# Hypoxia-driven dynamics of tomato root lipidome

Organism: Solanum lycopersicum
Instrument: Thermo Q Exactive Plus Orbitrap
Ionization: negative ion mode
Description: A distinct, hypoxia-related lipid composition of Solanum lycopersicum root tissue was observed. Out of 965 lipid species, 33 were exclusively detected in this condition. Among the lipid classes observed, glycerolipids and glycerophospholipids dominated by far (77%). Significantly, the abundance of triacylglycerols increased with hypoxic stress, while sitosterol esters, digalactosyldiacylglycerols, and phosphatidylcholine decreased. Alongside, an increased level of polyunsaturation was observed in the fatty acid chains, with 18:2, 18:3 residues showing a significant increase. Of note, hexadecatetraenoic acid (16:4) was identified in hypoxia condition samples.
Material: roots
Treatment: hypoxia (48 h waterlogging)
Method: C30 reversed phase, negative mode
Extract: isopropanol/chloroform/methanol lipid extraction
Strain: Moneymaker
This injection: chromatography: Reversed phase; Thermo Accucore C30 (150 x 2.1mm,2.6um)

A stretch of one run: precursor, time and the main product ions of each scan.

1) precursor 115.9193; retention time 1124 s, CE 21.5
115.919; 100.00 / 99.924; 11.96

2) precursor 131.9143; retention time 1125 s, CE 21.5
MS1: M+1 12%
115.919; 100.00 / 99.924; 7.39 / 100.932; 6.19

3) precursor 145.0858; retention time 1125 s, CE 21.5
115.919; 100.00 / 100.932; 57.81 / 116.919; 10.18 / 101.932; 6.78 / 99.924; 5.93 / 101.059; 5.26 / 116.927; 4.35 / 83.049; 4.05

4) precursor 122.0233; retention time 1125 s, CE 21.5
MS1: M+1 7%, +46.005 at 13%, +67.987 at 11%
122.023; 100.00 / 94.029; 36.91 / 95.012; 6.75 / 56.952; 4.89

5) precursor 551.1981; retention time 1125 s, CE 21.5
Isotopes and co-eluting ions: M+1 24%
112.984; 100.00 / 68.994; 10.88

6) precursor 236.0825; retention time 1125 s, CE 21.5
178.040; 100.00 / 176.024; 89.84 / 174.009; 28.05 / 103.919; 24.85 / 203.941; 21.30 / 236.085; 17.70 / 91.930; 17.47 / 204.939; 14.81 / 112.984; 13.48 / 162.890; 12.23 / 85.088; 10.86 / 190.928; 10.86 / 75.947; 8.91 / 137.818; 8.03 / 108.031; 8.00

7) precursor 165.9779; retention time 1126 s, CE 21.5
165.978; 100.00 / 117.997; 2.93 / 116.927; 2.70

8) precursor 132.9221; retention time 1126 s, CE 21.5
115.919; 100.00 / 132.922; 20.46 / 100.932; 6.95 / 116.920; 4.27

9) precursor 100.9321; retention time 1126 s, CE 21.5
100.932; 100.00 / 100.925; 35.25 / 99.924; 33.01 / 101.023; 0.66 / 100.967; 0.51

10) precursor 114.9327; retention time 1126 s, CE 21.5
114.933; 100.00 / 99.924; 65.28 / 68.994; 22.73 / 97.930; 10.09 / 71.049; 2.77

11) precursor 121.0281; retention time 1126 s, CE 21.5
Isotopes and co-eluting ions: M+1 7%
121.028; 100.00 / 94.028; 6.87 / 57.009; 2.52

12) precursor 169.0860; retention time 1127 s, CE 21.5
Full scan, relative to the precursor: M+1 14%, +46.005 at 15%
125.096; 100.00 / 169.086; 45.51 / 97.064; 9.78 / 125.059; 8.99 / 71.049; 5.93 / 123.080; 5.01

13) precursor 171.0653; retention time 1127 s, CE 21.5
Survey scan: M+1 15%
127.075; 100.00 / 171.065; 35.13 / 109.064; 13.79 / 127.112; 13.37 / 111.080; 10.51 / 83.049; 8.36 / 79.981; 5.83

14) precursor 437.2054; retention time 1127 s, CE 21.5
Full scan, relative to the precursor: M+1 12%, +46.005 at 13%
112.984; 100.00 / 69.001; 57.37 / 68.997; 27.32 / 68.994; 15.37

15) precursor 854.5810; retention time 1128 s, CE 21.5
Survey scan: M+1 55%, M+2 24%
158.974; 100.00 / 115.919; 53.71 / 100.932; 20.03

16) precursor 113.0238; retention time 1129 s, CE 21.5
68.994; 100.00

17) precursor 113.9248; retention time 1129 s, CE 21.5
113.925; 100.00 / 68.994; 61.72 / 69.998; 46.85 / 97.930; 12.27

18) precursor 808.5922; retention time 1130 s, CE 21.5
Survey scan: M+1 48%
112.984; 100.00 / 68.994; 13.55

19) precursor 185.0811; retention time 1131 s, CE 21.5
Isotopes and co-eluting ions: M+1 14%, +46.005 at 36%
156.894; 100.00 / 140.899; 67.58 / 141.091; 62.94 / 185.081; 47.73 / 125.096; 23.35 / 123.081; 10.98 / 141.904; 6.66 / 139.888; 6.38 / 127.888; 5.46 / 120.873; 4.17

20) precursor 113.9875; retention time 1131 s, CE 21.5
68.994; 100.00 / 69.998; 87.21 / 97.930; 20.72 / 113.987; 18.07

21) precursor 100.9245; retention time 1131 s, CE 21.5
100.932; 100.00 / 99.924; 36.50 / 100.925; 33.74 / 100.967; 0.62

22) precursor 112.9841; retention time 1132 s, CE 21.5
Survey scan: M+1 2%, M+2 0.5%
68.994; 100.00 / 112.984; 9.51

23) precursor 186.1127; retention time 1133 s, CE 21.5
186.113; 100.00 / 125.096; 59.08 / 158.892; 18.92 / 142.897; 15.60 / 139.888; 4.60 / 141.904; 4.11 / 169.085; 2.69

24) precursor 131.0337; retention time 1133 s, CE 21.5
113.925; 100.00 / 87.044; 44.85 / 99.924; 32.40 / 131.034; 26.03 / 85.064; 18.35 / 69.033; 6.35 / 76.959; 5.65 / 113.024; 4.98

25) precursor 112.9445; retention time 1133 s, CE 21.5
68.994; 100.00

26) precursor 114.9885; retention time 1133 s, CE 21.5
99.924; 100.00 / 68.994; 19.59 / 97.930; 11.45

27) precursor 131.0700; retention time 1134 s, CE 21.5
113.925; 100.00 / 87.044; 51.07 / 99.924; 38.77 / 131.070; 31.88 / 85.064; 16.00

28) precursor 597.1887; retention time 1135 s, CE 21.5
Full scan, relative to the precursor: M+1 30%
158.974; 100.00 / 115.919; 36.11 / 100.932; 15.59 / 112.984; 12.20

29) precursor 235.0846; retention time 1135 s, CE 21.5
145.016; 100.00 / 90.932; 66.65 / 202.939; 57.18 / 146.959; 50.73 / 89.924; 32.59 / 219.220; 30.47 / 173.011; 27.88 / 219.200; 20.03 / 160.891; 19.68 / 103.919; 18.84 / 128.984; 18.64 / 106.927; 18.41 / 102.932; 16.05 / 178.040; 14.59 / 106.042; 14.38 / 203.939; 14.33 / 182.968; 14.04

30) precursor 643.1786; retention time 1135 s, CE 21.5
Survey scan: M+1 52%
158.974; 100.00 / 115.919; 46.78 / 100.932; 21.63
